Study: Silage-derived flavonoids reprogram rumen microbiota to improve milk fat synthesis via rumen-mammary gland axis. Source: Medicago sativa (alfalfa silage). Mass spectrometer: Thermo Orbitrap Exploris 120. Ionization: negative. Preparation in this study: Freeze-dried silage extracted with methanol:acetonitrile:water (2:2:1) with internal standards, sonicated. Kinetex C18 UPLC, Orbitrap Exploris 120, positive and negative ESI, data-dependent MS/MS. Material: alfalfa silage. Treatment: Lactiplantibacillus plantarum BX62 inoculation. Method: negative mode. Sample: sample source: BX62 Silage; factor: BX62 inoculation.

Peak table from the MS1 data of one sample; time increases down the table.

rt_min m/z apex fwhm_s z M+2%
3.82 619.3830 1.9e7 3 1 10
3.82 955.4873 9.5e6 4 - -
3.83 244.1544 8.6e6 3 1 -
3.83 213.1487 1.5e8 3 1 1
3.83 825.4249 2.8e7 4 1 15
3.83 215.1279 2.6e7 3 1 -
3.83 412.2086 1.7e7 4 2 -
3.83 197.1175 1.5e7 3 1 -
3.84 301.2008 1.7e7 3 1 -
3.85 329.2319 2.7e8 3 1 2
3.85 815.4769 1.6e7 4 1 13
3.85 199.1331 1.0e7 3 1 -
3.85 392.2275 8.3e6 3 1 -
3.85 339.1796 4.6e7 4 2 -
3.85 665.3883 2.9e7 4 1 -
3.85 659.4715 1.7e7 2 1 10
3.85 657.4560 1.4e7 4 1 -
3.86 679.3674 1.6e7 4 1 9
3.86 365.2084 1.6e7 3 1 32
3.86 811.4460 1.0e7 4 1 -
3.86 278.1386 2.5e7 3 1 -
3.87 287.2216 1.1e8 3 1 2
3.88 669.4193 9.9e7 4 1 10
3.88 332.1902 5.5e7 6 2 -
3.88 299.0548 1.9e7 3 1 -
3.88 707.3988 1.4e7 5 1 12
3.90 307.1904 4.9e7 6 1 -
3.90 195.1382 2.1e7 3 1 -
3.91 229.1435 1.6e8 3 1 1
3.91 239.1279 4.7e7 3 1 1
3.91 225.1487 3.0e7 3 1 -
3.91 312.1229 1.3e7 3 1 -
3.92 223.1331 4.9e7 3 1 -
3.93 325.2009 2.7e7 17 - -
3.93 309.2060 6.3e7 8 1 -
3.93 521.2482 2.4e7 4 2 -
3.93 499.2531 2.1e7 4 2 -
3.93 403.3050 1.4e7 3 1 -
3.94 305.1747 2.1e7 4 1 -
3.94 440.3002 8.5e6 4 1 -
3.95 957.5046 1.4e7 5 1 19
3.95 329.2321 1.5e8 5 1 2
3.95 649.3935 1.6e7 4 1 -
3.95 955.4517 1.2e7 3 1 -
3.96 507.2324 3.7e7 4 2 -
3.96 215.1644 1.7e7 3 1 -
3.96 477.2219 1.2e7 4 2 -
3.96 548.2533 2.2e7 4 2 -
3.96 331.2480 2.1e7 5 1 -
3.96 433.2139 1.9e7 4 2 -
3.96 374.2897 1.2e7 5 1 -
3.97 241.1436 2.8e7 3 1 -
3.97 426.2244 1.6e7 5 2 -
3.99 311.2215 1.5e8 4 1 2
3.99 311.1856 5.3e7 3 1 2
3.99 291.1955 1.4e7 4 1 -
3.99 813.4612 1.2e7 4 1 -
3.99 667.4038 2.3e7 4 1 -
3.99 369.2268 1.6e7 4 1 -
3.99 401.2531 8.5e6 5 1 -
4.00 243.0653 5.1e7 3 1 1
4.00 665.4250 2.0e7 3 1 -
4.00 829.4563 1.1e7 6 1 13
4.00 414.2244 9.0e6 6 2 -
4.01 811.4456 9.3e6 4 1 -
4.02 307.1904 6.1e7 3 1 -
4.02 289.1799 1.6e7 3 1 -
4.02 331.1826 1.4e7 4 2 -
4.02 663.3728 4.7e7 4 1 -
4.02 229.1436 1.7e7 3 1 -
4.03 332.1904 2.4e7 5 - -
4.03 536.2537 1.0e7 4 2 -
4.04 315.1589 2.5e7 4 1 3
4.05 187.1332 1.1e7 3 1 -
4.06 331.2479 3.0e7 3 1 3
4.06 313.2373 6.0e7 3 1 2
4.06 281.0445 4.9e7 3 1 2
4.07 469.2245 1.2e7 4 2 -
4.09 649.3936 2.9e7 4 1 -
4.09 679.4405 2.4e7 3 1 11
4.09 655.3966 9.5e6 3 1 35
4.11 651.4089 1.3e7 7 1 -
4.12 484.2298 3.9e7 5 2 -
4.12 487.3413 1.3e7 3 1 -
4.12 969.4665 8.4e6 4 1 18
4.13 239.1279 1.4e7 3 1 -
4.13 396.1956 8.7e6 4 2 -
4.15 415.2686 1.8e7 4 1 -
4.15 647.3779 1.2e7 5 1 -
4.15 305.1748 9.4e6 4 1 -
4.15 553.4091 1.3e7 3 1 8
4.16 653.4245 1.0e8 4 1 9
4.16 143.1071 1.4e7 3 1 -
4.16 315.2528 1.1e7 3 1 -
4.17 411.2008 3.1e7 4 2 -
4.18 345.1823 2.6e7 9 1 34
4.18 823.4093 2.0e7 4 1 14
4.18 293.1747 2.0e7 3 1 -
4.18 1043.5024 8.5e6 6 1 18
4.18 309.2058 4.7e8 5 1 -
4.18 297.0393 4.6e7 3 1 2
4.18 291.1954 1.5e7 3 1 -
4.18 369.1209 1.3e7 5 1 -
4.20 89.0240 6.0e7 6 - -
4.20 243.1592 1.6e7 3 1 -
4.21 311.2213 2.6e8 4 1 2
4.21 413.2165 1.3e7 7 2 -
4.21 663.3727 1.1e7 3 1 12
4.21 347.1978 1.8e7 4 1 32
4.21 827.4406 1.7e7 7 1 14
4.23 325.2008 2.1e7 3 1 -
4.23 649.3934 1.5e7 5 1 -
4.23 285.2060 1.2e7 4 1 -
4.23 528.2373 1.2e7 7 2 -
4.23 255.1592 1.1e7 6 1 -
4.25 307.1904 7.0e7 3 1 -
4.26 313.2371 2.5e8 3 1 2
4.26 651.4089 6.2e7 4 1 -
4.26 349.2135 2.2e7 3 1 32
4.29 939.4930 9.1e6 4 1 -
4.29 911.4973 7.6e7 5 1 17
4.29 330.1747 2.4e7 4 2 -
4.29 661.3569 1.9e7 4 1 -
4.30 315.2527 2.5e7 3 1 2
4.30 801.4323 1.2e7 3 2 -
4.32 485.0740 8.3e7 5 1 4
4.34 941.5066 2.8e8 8 1 17
4.34 977.4822 3.4e7 9 1 45
4.34 104.6133 1.2e7 8 - -
4.34 433.2577 1.1e7 3 1 5
4.35 257.1747 1.3e7 3 1 -
4.36 157.1227 1.9e7 3 1 -
4.37 521.2661 3.0e7 6 2 -
4.37 992.5235 2.3e7 6 2 -
4.37 287.2215 1.1e7 5 - -
4.39 309.1332 2.3e7 6 1 2
4.43 501.3203 9.9e6 3 1 7
4.43 351.2288 9.5e6 3 1 30
4.43 315.2526 1.0e8 3 1 2
4.44 100.9332 1.4e7 22 - -
4.45 369.1206 1.5e8 7 1 2
4.45 235.1692 3.7e7 3 1 -
4.45 585.4138 1.5e7 3 1 -
4.46 293.2105 1.6e9 3 1 2
4.46 275.2004 1.2e8 3 1 2
4.46 587.4293 1.1e8 3 1 9
4.46 329.1874 5.8e7 3 1 33
4.46 609.4113 8.3e6 3 1 11
4.48 291.1955 2.9e8 5 1 -
4.48 603.4242 2.3e7 2 1 9
4.48 309.2057 6.9e7 3 1 2
4.48 89.0240 5.4e7 11 - -
4.48 100.9331 1.6e7 7 - -
4.48 345.1820 1.3e7 3 1 32
4.48 765.4399 1.2e7 4 1 11
4.51 796.4538 3.5e7 5 1 6
4.51 190.2575 8.6e6 2 1 -
4.52 285.2060 1.5e7 3 1 -
4.53 795.4502 7.5e7 5 - -
4.56 295.2261 1.6e9 4 1 2
4.56 591.4605 1.2e8 3 1 9
4.56 331.2030 5.1e7 4 1 33
4.56 265.1467 2.1e7 12 1 5
4.56 392.2787 1.0e7 4 1 6
4.56 1067.5383 2.4e7 6 1 22
4.58 89.0241 5.1e7 3 - -
4.58 589.4451 1.1e7 6 1 -
4.61 381.2628 3.2e7 5 1 -
4.62 293.2110 2.0e8 5 1 -
4.62 311.2214 3.1e7 4 1 -
4.64 406.2942 2.7e7 4 1 4
4.64 313.2370 2.2e7 12 1 -
4.64 271.2266 4.2e7 4 1 2
4.66 939.4919 2.4e7 6 1 -
4.67 365.2678 1.2e7 3 1 -
4.68 395.1360 6.7e8 7 1 3
4.68 593.4763 1.6e7 3 1 -
4.69 371.1362 4.6e7 7 1 4
4.69 394.2944 1.4e7 4 1 -
4.69 321.2418 9.3e6 3 1 -
4.70 595.4916 3.9e8 3 1 9
4.70 333.2186 1.2e8 4 1 30
4.70 397.1667 1.0e7 3 1 -
4.70 617.4735 9.8e6 3 1 -
4.70 387.2731 8.9e6 4 1 -
4.70 297.2417 2.7e9 4 1 2
4.71 373.1672 1.3e7 7 1 5
4.72 205.1588 4.6e7 3 1 -
4.74 408.3100 4.8e7 4 1 4
4.74 605.2380 4.7e7 4 1 9
4.74 440.2787 2.0e7 4 1 5
4.76 285.2423 1.5e7 3 1 -
4.76 356.2345 1.3e7 3 1 31
4.78 633.3982 2.1e7 6 1 10
4.78 243.1954 1.2e7 3 1 -
4.78 354.2633 9.5e6 4 1 -
4.80 89.0240 4.6e7 13 - -
4.80 337.2371 2.9e7 3 1 3
4.80 345.1691 1.3e7 9 1 -
4.82 249.1850 1.1e7 3 1 -
